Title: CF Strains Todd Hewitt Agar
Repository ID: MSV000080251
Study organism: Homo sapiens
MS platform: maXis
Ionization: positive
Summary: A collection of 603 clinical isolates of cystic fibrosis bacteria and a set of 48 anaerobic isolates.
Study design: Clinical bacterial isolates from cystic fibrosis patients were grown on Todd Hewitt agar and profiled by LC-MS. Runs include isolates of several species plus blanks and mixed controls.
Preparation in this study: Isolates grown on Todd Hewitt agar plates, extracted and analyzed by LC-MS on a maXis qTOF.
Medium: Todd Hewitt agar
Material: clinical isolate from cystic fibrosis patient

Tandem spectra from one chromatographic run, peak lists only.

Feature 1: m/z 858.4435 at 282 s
- mz 230.110 intens 190
- mz 245.114 intens 999
- mz 246.112 intens 319
- mz 263.098 intens 148
- mz 358.143 intens 152
- mz 373.181 intens 150
- mz 386.708 intens 150
- mz 453.258 intens 213
- mz 473.264 intens 184
- mz 478.270 intens 154
- mz 496.288 intens 213
- mz 583.326 intens 169
- mz 638.354 intens 223
- mz 653.365 intens 196

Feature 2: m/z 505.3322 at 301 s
- mz 104.056 intens 101
- mz 116.069 intens 102
- mz 117.077 intens 75
- mz 129.103 intens 78
- mz 167.097 intens 79
- mz 175.095 intens 85
- mz 186.065 intens 80
- mz 231.122 intens 84
- mz 286.154 intens 80
- mz 303.669 intens 82
- mz 314.094 intens 77
- mz 329.682 intens 80
- mz 366.697 intens 92
- mz 505.335 intens 999

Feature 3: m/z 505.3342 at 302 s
- mz 110.068 intens 137
- mz 112.092 intens 121
- mz 120.080 intens 119
- mz 128.987 intens 130
- mz 141.072 intens 110
- mz 175.087 intens 121
- mz 193.111 intens 135
- mz 205.166 intens 116
- mz 233.136 intens 118
- mz 280.256 intens 146
- mz 360.195 intens 114
- mz 361.077 intens 123
- mz 380.168 intens 142
- mz 505.336 intens 999

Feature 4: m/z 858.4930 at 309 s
- mz 104.048 intens 142
- mz 165.066 intens 142
- mz 183.116 intens 136
- mz 211.117 intens 140
- mz 312.162 intens 154
- mz 410.958 intens 132
- mz 473.274 intens 999
- mz 474.280 intens 668
- mz 475.281 intens 214
- mz 565.318 intens 148
- mz 572.334 intens 179
- mz 748.600 intens 140
- mz 824.604 intens 142
- mz 848.442 intens 160

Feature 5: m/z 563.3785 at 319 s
- mz 102.056 intens 101
- mz 134.071 intens 87
- mz 151.010 intens 101
- mz 164.995 intens 88
- mz 171.019 intens 93
- mz 233.206 intens 82
- mz 313.158 intens 90
- mz 323.057 intens 88
- mz 388.211 intens 88
- mz 435.034 intens 83
- mz 506.200 intens 91
- mz 542.692 intens 83
- mz 560.649 intens 102
- mz 563.378 intens 999

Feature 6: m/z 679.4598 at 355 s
- mz 183.008 intens 120
- mz 189.230 intens 118
- mz 223.046 intens 118
- mz 258.936 intens 127
- mz 312.957 intens 131
- mz 331.171 intens 114
- mz 371.049 intens 135
- mz 432.867 intens 129
- mz 440.169 intens 123
- mz 453.188 intens 135
- mz 477.019 intens 131
- mz 523.029 intens 120
- mz 616.283 intens 118
- mz 679.458 intens 999

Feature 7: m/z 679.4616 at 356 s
- mz 188.995 intens 113
- mz 214.187 intens 104
- mz 217.112 intens 104
- mz 227.123 intens 124
- mz 235.040 intens 125
- mz 295.005 intens 113
- mz 348.006 intens 113
- mz 428.211 intens 108
- mz 435.971 intens 113
- mz 437.187 intens 185
- mz 438.028 intens 108
- mz 493.979 intens 118
- mz 536.016 intens 118
- mz 679.462 intens 999

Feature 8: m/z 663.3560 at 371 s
- mz 98.058 intens 113
- mz 112.988 intens 113
- mz 120.082 intens 108
- mz 162.000 intens 129
- mz 209.123 intens 110
- mz 210.119 intens 146
- mz 231.104 intens 131
- mz 417.143 intens 110
- mz 418.968 intens 106
- mz 437.196 intens 613
- mz 438.195 intens 184
- mz 475.155 intens 110
- mz 493.262 intens 135
- mz 663.356 intens 999

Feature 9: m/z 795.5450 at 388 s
- mz 170.019 intens 156
- mz 233.175 intens 115
- mz 236.961 intens 140
- mz 348.225 intens 124
- mz 350.261 intens 133
- mz 460.728 intens 117
- mz 479.063 intens 126
- mz 489.734 intens 128
- mz 489.958 intens 124
- mz 597.095 intens 119
- mz 645.977 intens 121
- mz 701.328 intens 131
- mz 785.441 intens 119
- mz 795.545 intens 999

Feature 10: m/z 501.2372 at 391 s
- mz 95.088 intens 143
- mz 131.011 intens 139
- mz 131.114 intens 141
- mz 168.019 intens 158
- mz 182.044 intens 151
- mz 243.242 intens 139
- mz 317.145 intens 397
- mz 318.145 intens 166
- mz 335.155 intens 999
- mz 336.159 intens 401
- mz 336.215 intens 192
- mz 353.165 intens 788
- mz 409.186 intens 756
- mz 410.194 intens 149

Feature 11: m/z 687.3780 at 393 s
- mz 228.978 intens 56
- mz 335.154 intens 237
- mz 336.153 intens 89
- mz 353.128 intens 69
- mz 353.168 intens 253
- mz 409.189 intens 999
- mz 410.194 intens 250
- mz 411.191 intens 110
- mz 412.190 intens 71
- mz 413.267 intens 69
- mz 549.484 intens 239
- mz 576.739 intens 58
- mz 610.023 intens 57
- mz 685.415 intens 61

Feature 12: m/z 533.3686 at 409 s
- mz 89.007 intens 187
- mz 131.002 intens 199
- mz 220.152 intens 208
- mz 242.105 intens 162
- mz 244.204 intens 181
- mz 246.159 intens 187
- mz 279.927 intens 193
- mz 337.058 intens 187
- mz 341.716 intens 221
- mz 370.135 intens 184
- mz 385.248 intens 193
- mz 388.086 intens 169
- mz 455.105 intens 172
- mz 533.367 intens 999

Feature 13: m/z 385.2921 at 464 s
- mz 95.086 intens 110
- mz 117.036 intens 99
- mz 121.095 intens 90
- mz 144.066 intens 88
- mz 169.209 intens 88
- mz 201.075 intens 92
- mz 205.124 intens 95
- mz 228.972 intens 107
- mz 261.929 intens 107
- mz 271.135 intens 85
- mz 321.219 intens 116
- mz 324.326 intens 377
- mz 343.151 intens 99
- mz 385.293 intens 999

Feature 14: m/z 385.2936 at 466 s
- mz 109.100 intens 97
- mz 122.062 intens 82
- mz 131.093 intens 88
- mz 135.042 intens 108
- mz 157.064 intens 105
- mz 239.157 intens 80
- mz 243.173 intens 144
- mz 267.265 intens 97
- mz 324.324 intens 366
- mz 325.326 intens 88
- mz 326.338 intens 114
- mz 341.187 intens 92
- mz 380.235 intens 88
- mz 385.292 intens 999

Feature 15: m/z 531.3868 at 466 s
- mz 105.030 intens 117
- mz 130.130 intens 91
- mz 164.933 intens 108
- mz 187.024 intens 114
- mz 189.142 intens 94
- mz 210.010 intens 94
- mz 262.145 intens 84
- mz 266.268 intens 140
- mz 304.116 intens 114
- mz 326.930 intens 87
- mz 459.329 intens 128
- mz 475.263 intens 91
- mz 494.797 intens 103
- mz 531.388 intens 999

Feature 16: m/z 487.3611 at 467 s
- mz 98.987 intens 131
- mz 119.019 intens 186
- mz 164.931 intens 116
- mz 165.094 intens 186
- mz 182.125 intens 118
- mz 189.014 intens 153
- mz 226.952 intens 114
- mz 262.976 intens 120
- mz 291.134 intens 251
- mz 317.209 intens 122
- mz 331.218 intens 151
- mz 363.843 intens 133
- mz 463.048 intens 138
- mz 487.363 intens 999

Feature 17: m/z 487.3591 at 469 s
- mz 86.096 intens 72
- mz 156.099 intens 62
- mz 177.058 intens 52
- mz 259.932 intens 55
- mz 285.015 intens 52
- mz 297.234 intens 55
- mz 310.129 intens 56
- mz 327.196 intens 60
- mz 341.238 intens 55
- mz 371.164 intens 54
- mz 385.173 intens 59
- mz 395.190 intens 62
- mz 485.309 intens 50
- mz 487.359 intens 999

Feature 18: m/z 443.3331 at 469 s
- mz 120.994 intens 98
- mz 125.031 intens 112
- mz 145.048 intens 114
- mz 181.120 intens 104
- mz 237.105 intens 100
- mz 283.268 intens 142
- mz 301.291 intens 98
- mz 302.890 intens 102
- mz 317.210 intens 104
- mz 340.319 intens 134
- mz 345.175 intens 106
- mz 353.233 intens 144
- mz 367.127 intens 108
- mz 443.335 intens 999

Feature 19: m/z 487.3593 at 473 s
- mz 114.994 intens 75
- mz 152.052 intens 92
- mz 162.051 intens 89
- mz 221.076 intens 74
- mz 224.092 intens 69
- mz 233.096 intens 96
- mz 273.104 intens 87
- mz 277.325 intens 71
- mz 340.313 intens 90
- mz 377.201 intens 74
- mz 398.262 intens 74
- mz 461.299 intens 99
- mz 483.816 intens 80
- mz 487.361 intens 999

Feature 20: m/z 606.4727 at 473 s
- mz 191.074 intens 134
- mz 216.925 intens 138
- mz 226.952 intens 191
- mz 278.983 intens 129
- mz 283.259 intens 138
- mz 289.171 intens 127
- mz 290.210 intens 999
- mz 291.211 intens 320
- mz 339.250 intens 624
- mz 340.313 intens 168
- mz 378.001 intens 127
- mz 397.220 intens 152
- mz 473.768 intens 159
- mz 476.216 intens 131

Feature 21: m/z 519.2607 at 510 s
- mz 143.018 intens 84
- mz 157.089 intens 97
- mz 184.888 intens 93
- mz 261.155 intens 83
- mz 338.227 intens 83
- mz 340.651 intens 93
- mz 345.222 intens 146
- mz 364.189 intens 93
- mz 412.984 intens 93
- mz 465.352 intens 94
- mz 509.955 intens 88
- mz 516.352 intens 107
- mz 516.435 intens 88
- mz 519.259 intens 999

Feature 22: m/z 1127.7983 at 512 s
- mz 131.036 intens 60
- mz 459.232 intens 75
- mz 465.356 intens 999
- mz 466.359 intens 343
- mz 467.358 intens 77
- mz 467.417 intens 68
- mz 468.362 intens 86
- mz 475.129 intens 61
- mz 489.255 intens 61
- mz 563.496 intens 67
- mz 680.421 intens 168
- mz 681.434 intens 81
- mz 681.489 intens 79
- mz 683.423 intens 93

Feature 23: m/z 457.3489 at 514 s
- mz 81.070 intens 98
- mz 123.080 intens 90
- mz 123.116 intens 96
- mz 150.066 intens 94
- mz 153.093 intens 102
- mz 157.079 intens 98
- mz 176.149 intens 111
- mz 295.232 intens 109
- mz 334.148 intens 90
- mz 343.143 intens 107
- mz 348.181 intens 92
- mz 362.090 intens 96
- mz 372.245 intens 94
- mz 457.348 intens 999

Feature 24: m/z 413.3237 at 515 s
- mz 84.079 intens 73
- mz 121.954 intens 58
- mz 139.075 intens 64
- mz 165.069 intens 64
- mz 177.061 intens 58
- mz 182.917 intens 64
- mz 186.120 intens 76
- mz 207.918 intens 59
- mz 266.074 intens 88
- mz 290.926 intens 62
- mz 308.098 intens 85
- mz 340.325 intens 71
- mz 353.266 intens 63
- mz 413.324 intens 999

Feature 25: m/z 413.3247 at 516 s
- mz 56.919 intens 126
- mz 84.079 intens 139
- mz 110.106 intens 92
- mz 123.017 intens 95
- mz 124.077 intens 115
- mz 153.054 intens 115
- mz 220.022 intens 130
- mz 234.002 intens 117
- mz 327.078 intens 107
- mz 331.070 intens 107
- mz 334.290 intens 105
- mz 352.180 intens 105
- mz 356.352 intens 99
- mz 413.324 intens 999

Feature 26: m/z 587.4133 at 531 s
- mz 131.066 intens 139
- mz 147.121 intens 136
- mz 189.126 intens 157
- mz 200.985 intens 182
- mz 201.118 intens 141
- mz 216.138 intens 143
- mz 234.145 intens 154
- mz 244.129 intens 159
- mz 280.157 intens 325
- mz 336.222 intens 150
- mz 421.256 intens 236
- mz 530.341 intens 370
- mz 584.884 intens 148
- mz 587.415 intens 999

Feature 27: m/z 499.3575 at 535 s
- mz 59.092 intens 77
- mz 178.080 intens 71
- mz 184.890 intens 109
- mz 197.020 intens 72
- mz 209.117 intens 70
- mz 216.106 intens 88
- mz 223.087 intens 72
- mz 247.839 intens 75
- mz 335.219 intens 189
- mz 336.226 intens 95
- mz 384.245 intens 77
- mz 445.461 intens 69
- mz 496.341 intens 83
- mz 499.360 intens 999

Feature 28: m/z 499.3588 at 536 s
- mz 106.073 intens 123
- mz 149.069 intens 138
- mz 158.973 intens 152
- mz 180.067 intens 167
- mz 188.121 intens 108
- mz 189.167 intens 125
- mz 226.123 intens 113
- mz 234.108 intens 138
- mz 236.126 intens 113
- mz 242.287 intens 115
- mz 335.219 intens 302
- mz 383.295 intens 167
- mz 453.112 intens 106
- mz 499.360 intens 999

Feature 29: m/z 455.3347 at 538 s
- mz 87.114 intens 58
- mz 141.058 intens 67
- mz 155.144 intens 72
- mz 176.062 intens 68
- mz 199.008 intens 73
- mz 205.121 intens 58
- mz 287.143 intens 66
- mz 288.145 intens 77
- mz 315.162 intens 57
- mz 331.167 intens 89
- mz 396.456 intens 61
- mz 413.265 intens 126
- mz 419.322 intens 74
- mz 455.334 intens 999

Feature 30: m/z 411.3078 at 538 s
- mz 109.102 intens 97
- mz 121.117 intens 83
- mz 166.056 intens 99
- mz 186.125 intens 92
- mz 195.060 intens 106
- mz 250.173 intens 148
- mz 251.176 intens 90
- mz 282.173 intens 97
- mz 301.110 intens 87
- mz 301.162 intens 105
- mz 313.358 intens 108
- mz 371.160 intens 85
- mz 375.150 intens 96
- mz 411.305 intens 999

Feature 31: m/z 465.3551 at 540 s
- mz 136.123 intens 147
- mz 140.068 intens 173
- mz 150.015 intens 173
- mz 209.120 intens 161
- mz 221.153 intens 155
- mz 306.199 intens 176
- mz 320.147 intens 184
- mz 354.238 intens 155
- mz 373.155 intens 153
- mz 383.155 intens 150
- mz 397.288 intens 161
- mz 444.417 intens 199
- mz 463.349 intens 176
- mz 465.356 intens 999

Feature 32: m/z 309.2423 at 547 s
- mz 95.050 intens 91
- mz 97.027 intens 104
- mz 121.016 intens 129
- mz 138.060 intens 95
- mz 140.047 intens 245
- mz 184.199 intens 102
- mz 211.138 intens 177
- mz 219.881 intens 109
- mz 220.887 intens 91
- mz 239.164 intens 93
- mz 262.026 intens 113
- mz 266.171 intens 150
- mz 267.190 intens 86
- mz 309.243 intens 999

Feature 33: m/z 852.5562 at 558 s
- mz 95.094 intens 126
- mz 142.025 intens 118
- mz 219.215 intens 124
- mz 287.009 intens 128
- mz 360.197 intens 126
- mz 467.791 intens 122
- mz 533.249 intens 128
- mz 549.489 intens 999
- mz 550.493 intens 751
- mz 551.501 intens 333
- mz 552.504 intens 189
- mz 622.776 intens 120
- mz 732.523 intens 130
- mz 807.994 intens 156

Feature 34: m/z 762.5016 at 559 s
- mz 80.001 intens 119
- mz 86.098 intens 104
- mz 132.101 intens 104
- mz 167.983 intens 97
- mz 184.075 intens 999
- mz 225.072 intens 105
- mz 309.146 intens 94
- mz 381.309 intens 107
- mz 415.225 intens 99
- mz 466.395 intens 94
- mz 551.471 intens 100
- mz 758.560 intens 97
- mz 759.578 intens 124
- mz 760.484 intens 144

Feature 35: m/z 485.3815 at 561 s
- mz 113.071 intens 146
- mz 184.893 intens 113
- mz 216.925 intens 120
- mz 227.243 intens 102
- mz 256.986 intens 124
- mz 284.834 intens 109
- mz 293.243 intens 129
- mz 317.223 intens 135
- mz 344.116 intens 120
- mz 354.287 intens 120
- mz 370.215 intens 120
- mz 371.184 intens 113
- mz 438.337 intens 179
- mz 485.381 intens 999

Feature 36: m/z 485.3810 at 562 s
- mz 134.090 intens 124
- mz 167.146 intens 105
- mz 194.924 intens 97
- mz 201.205 intens 93
- mz 324.996 intens 117
- mz 359.274 intens 82
- mz 371.145 intens 84
- mz 392.705 intens 155
- mz 410.943 intens 115
- mz 415.217 intens 150
- mz 439.044 intens 97
- mz 460.391 intens 89
- mz 483.371 intens 119
- mz 485.380 intens 999

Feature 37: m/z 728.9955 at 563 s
- mz 184.074 intens 145
- mz 215.144 intens 85
- mz 233.192 intens 79
- mz 261.168 intens 114
- mz 286.844 intens 85
- mz 437.197 intens 86
- mz 447.389 intens 81
- mz 537.480 intens 91
- mz 685.433 intens 999
- mz 686.437 intens 588
- mz 686.576 intens 77
- mz 687.445 intens 284
- mz 726.492 intens 105
- mz 729.002 intens 175

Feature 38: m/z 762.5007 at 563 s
- mz 101.878 intens 147
- mz 109.069 intens 111
- mz 184.076 intens 999
- mz 259.093 intens 133
- mz 324.802 intens 121
- mz 423.354 intens 125
- mz 430.085 intens 117
- mz 437.205 intens 129
- mz 482.419 intens 131
- mz 495.403 intens 152
- mz 577.519 intens 125
- mz 759.545 intens 131
- mz 760.496 intens 233
- mz 762.497 intens 594

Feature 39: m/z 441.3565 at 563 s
- mz 121.069 intens 144
- mz 123.118 intens 110
- mz 177.069 intens 92
- mz 209.207 intens 92
- mz 215.052 intens 118
- mz 238.027 intens 136
- mz 254.249 intens 88
- mz 267.772 intens 116
- mz 270.253 intens 116
- mz 328.190 intens 112
- mz 359.809 intens 124
- mz 375.378 intens 108
- mz 439.407 intens 92
- mz 441.354 intens 999

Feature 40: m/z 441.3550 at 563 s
- mz 87.045 intens 139
- mz 134.104 intens 115
- mz 146.005 intens 132
- mz 162.059 intens 108
- mz 237.111 intens 110
- mz 283.069 intens 110
- mz 345.298 intens 108
- mz 353.753 intens 162
- mz 371.161 intens 110
- mz 372.173 intens 121
- mz 395.325 intens 144
- mz 405.388 intens 119
- mz 438.495 intens 128
- mz 441.360 intens 999

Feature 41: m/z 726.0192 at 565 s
- mz 146.137 intens 47
- mz 186.125 intens 76
- mz 302.209 intens 49
- mz 403.354 intens 44
- mz 589.519 intens 55
- mz 605.504 intens 47
- mz 663.941 intens 44
- mz 671.698 intens 43
- mz 685.435 intens 999
- mz 685.524 intens 65
- mz 686.438 intens 590
- mz 687.436 intens 166
- mz 688.447 intens 43
- mz 723.420 intens 55

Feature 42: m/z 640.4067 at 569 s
- mz 87.045 intens 545
- mz 177.055 intens 142
- mz 200.115 intens 132
- mz 203.130 intens 303
- mz 211.093 intens 213
- mz 229.144 intens 130
- mz 261.181 intens 126
- mz 271.118 intens 175
- mz 417.243 intens 144
- mz 467.683 intens 132
- mz 523.456 intens 126
- mz 637.399 intens 279
- mz 638.396 intens 167
- mz 640.404 intens 999

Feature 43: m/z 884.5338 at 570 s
- mz 106.071 intens 172
- mz 141.127 intens 172
- mz 151.159 intens 165
- mz 164.928 intens 144
- mz 443.734 intens 169
- mz 549.069 intens 148
- mz 549.490 intens 406
- mz 577.518 intens 999
- mz 578.527 intens 429
- mz 697.484 intens 146
- mz 714.493 intens 232
- mz 715.517 intens 190
- mz 720.509 intens 153
- mz 748.472 intens 144

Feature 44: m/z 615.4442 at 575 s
- mz 87.045 intens 58
- mz 102.066 intens 52
- mz 177.127 intens 57
- mz 183.108 intens 59
- mz 200.128 intens 65
- mz 245.152 intens 54
- mz 275.006 intens 57
- mz 295.265 intens 59
- mz 311.294 intens 61
- mz 331.186 intens 51
- mz 380.681 intens 72
- mz 381.111 intens 52
- mz 389.312 intens 63
- mz 615.446 intens 999

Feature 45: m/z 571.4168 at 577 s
- mz 90.976 intens 49
- mz 107.091 intens 48
- mz 112.001 intens 57
- mz 127.109 intens 54
- mz 154.098 intens 51
- mz 198.230 intens 52
- mz 300.983 intens 54
- mz 335.275 intens 50
- mz 338.373 intens 49
- mz 373.162 intens 73
- mz 423.955 intens 48
- mz 450.987 intens 49
- mz 555.352 intens 49
- mz 571.419 intens 999

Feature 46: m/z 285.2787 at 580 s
- mz 93.083 intens 148
- mz 94.079 intens 150
- mz 132.046 intens 148
- mz 143.053 intens 193
- mz 146.062 intens 223
- mz 147.070 intens 150
- mz 161.035 intens 148
- mz 175.063 intens 729
- mz 175.119 intens 123
- mz 176.075 intens 139
- mz 186.055 intens 999
- mz 188.075 intens 420
- mz 199.059 intens 129
- mz 214.086 intens 118

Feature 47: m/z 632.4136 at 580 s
- mz 59.015 intens 234
- mz 171.065 intens 189
- mz 205.128 intens 327
- mz 206.147 intens 177
- mz 248.126 intens 999
- mz 266.139 intens 387
- mz 267.141 intens 265
- mz 293.174 intens 440
- mz 309.142 intens 160
- mz 319.185 intens 215
- mz 329.244 intens 342
- mz 460.267 intens 256
- mz 477.316 intens 184
- mz 632.418 intens 741

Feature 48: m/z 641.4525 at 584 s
- mz 216.140 intens 152
- mz 234.153 intens 191
- mz 260.134 intens 155
- mz 262.138 intens 150
- mz 278.135 intens 219
- mz 280.155 intens 338
- mz 317.186 intens 150
- mz 335.199 intens 201
- mz 412.244 intens 257
- mz 477.318 intens 999
- mz 478.323 intens 397
- mz 581.418 intens 159
- mz 639.424 intens 258
- mz 641.446 intens 594

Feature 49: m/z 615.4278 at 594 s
- mz 157.124 intens 999
- mz 158.112 intens 658
- mz 177.112 intens 911
- mz 225.115 intens 772
- mz 235.162 intens 886
- mz 283.173 intens 898
- mz 365.161 intens 734
- mz 431.092 intens 721
- mz 448.176 intens 658
- mz 482.930 intens 810
- mz 486.344 intens 784
- mz 536.403 intens 671
- mz 612.385 intens 886
- mz 613.585 intens 696

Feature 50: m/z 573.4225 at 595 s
- mz 91.059 intens 149
- mz 239.055 intens 174
- mz 247.108 intens 372
- mz 248.090 intens 263
- mz 248.129 intens 174
- mz 331.243 intens 190
- mz 360.237 intens 184
- mz 371.165 intens 165
- mz 400.248 intens 211
- mz 460.271 intens 163
- mz 461.300 intens 401
- mz 462.301 intens 247
- mz 512.369 intens 208
- mz 573.422 intens 999

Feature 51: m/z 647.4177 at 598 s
- mz 109.082 intens 121
- mz 157.129 intens 111
- mz 235.135 intens 183
- mz 263.131 intens 244
- mz 281.135 intens 171
- mz 282.143 intens 138
- mz 418.253 intens 135
- mz 475.269 intens 184
- mz 587.386 intens 146
- mz 588.398 intens 184
- mz 644.465 intens 156
- mz 645.491 intens 307
- mz 645.550 intens 119
- mz 647.417 intens 999

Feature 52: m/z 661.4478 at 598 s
- mz 117.097 intens 100
- mz 175.132 intens 105
- mz 235.171 intens 133
- mz 523.475 intens 269
- mz 524.485 intens 97
- mz 536.408 intens 103
- mz 584.773 intens 108
- mz 607.395 intens 147
- mz 608.390 intens 164
- mz 611.821 intens 94
- mz 658.429 intens 142
- mz 658.961 intens 166
- mz 659.460 intens 999
- mz 659.611 intens 99

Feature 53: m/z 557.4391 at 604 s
- mz 148.035 intens 79
- mz 184.889 intens 195
- mz 208.911 intens 70
- mz 234.115 intens 82
- mz 262.203 intens 67
- mz 301.211 intens 71
- mz 328.204 intens 92
- mz 345.807 intens 96
- mz 363.169 intens 73
- mz 429.718 intens 71
- mz 457.287 intens 108
- mz 461.099 intens 67
- mz 555.481 intens 68
- mz 557.440 intens 999

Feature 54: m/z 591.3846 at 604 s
- mz 149.066 intens 174
- mz 175.042 intens 172
- mz 193.050 intens 375
- mz 211.060 intens 490
- mz 213.081 intens 155
- mz 249.109 intens 174
- mz 268.128 intens 159
- mz 285.135 intens 180
- mz 457.202 intens 151
- mz 479.266 intens 383
- mz 531.373 intens 270
- mz 588.899 intens 153
- mz 589.397 intens 184
- mz 591.385 intens 999

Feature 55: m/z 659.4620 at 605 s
- mz 97.060 intens 163
- mz 223.141 intens 551
- mz 265.147 intens 279
- mz 333.151 intens 201
- mz 353.201 intens 238
- mz 357.236 intens 171
- mz 439.198 intens 161
- mz 465.329 intens 307
- mz 547.343 intens 330
- mz 578.461 intens 217
- mz 599.443 intens 384
- mz 600.458 intens 240
- mz 601.441 intens 212
- mz 659.459 intens 999

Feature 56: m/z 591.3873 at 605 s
- mz 140.024 intens 149
- mz 193.051 intens 229
- mz 195.071 intens 151
- mz 211.061 intens 176
- mz 213.077 intens 327
- mz 214.118 intens 145
- mz 267.123 intens 386
- mz 285.132 intens 245
- mz 480.269 intens 196
- mz 481.279 intens 190
- mz 531.367 intens 376
- mz 532.376 intens 182
- mz 589.374 intens 151
- mz 591.385 intens 999

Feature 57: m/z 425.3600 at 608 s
- mz 111.042 intens 32
- mz 184.888 intens 24
- mz 186.139 intens 28
- mz 219.209 intens 21
- mz 221.105 intens 32
- mz 323.128 intens 28
- mz 327.653 intens 38
- mz 338.391 intens 29
- mz 378.186 intens 26
- mz 418.419 intens 22
- mz 419.363 intens 30
- mz 423.196 intens 25
- mz 423.317 intens 29
- mz 425.360 intens 999

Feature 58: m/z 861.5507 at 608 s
- mz 415.175 intens 934
- mz 416.177 intens 224
- mz 471.239 intens 840
- mz 472.244 intens 289
- mz 527.300 intens 999
- mz 528.303 intens 366
- mz 529.306 intens 178
- mz 563.228 intens 285
- mz 581.236 intens 414
- mz 582.238 intens 180
- mz 619.286 intens 181
- mz 637.302 intens 263
- mz 675.351 intens 315
- mz 861.552 intens 239

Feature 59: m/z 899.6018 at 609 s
- mz 87.041 intens 126
- mz 219.177 intens 346
- mz 261.174 intens 132
- mz 291.220 intens 115
- mz 371.122 intens 126
- mz 371.225 intens 119
- mz 407.351 intens 161
- mz 503.328 intens 119
- mz 575.497 intens 115
- mz 762.500 intens 183
- mz 780.532 intens 143
- mz 884.727 intens 132
- mz 897.718 intens 117
- mz 899.602 intens 999

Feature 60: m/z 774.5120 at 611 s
- mz 105.056 intens 59
- mz 219.182 intens 61
- mz 233.172 intens 57
- mz 291.987 intens 75
- mz 332.151 intens 75
- mz 334.166 intens 132
- mz 417.285 intens 64
- mz 654.467 intens 60
- mz 660.369 intens 59
- mz 712.480 intens 62
- mz 714.491 intens 163
- mz 715.489 intens 70
- mz 772.498 intens 199
- mz 774.511 intens 999
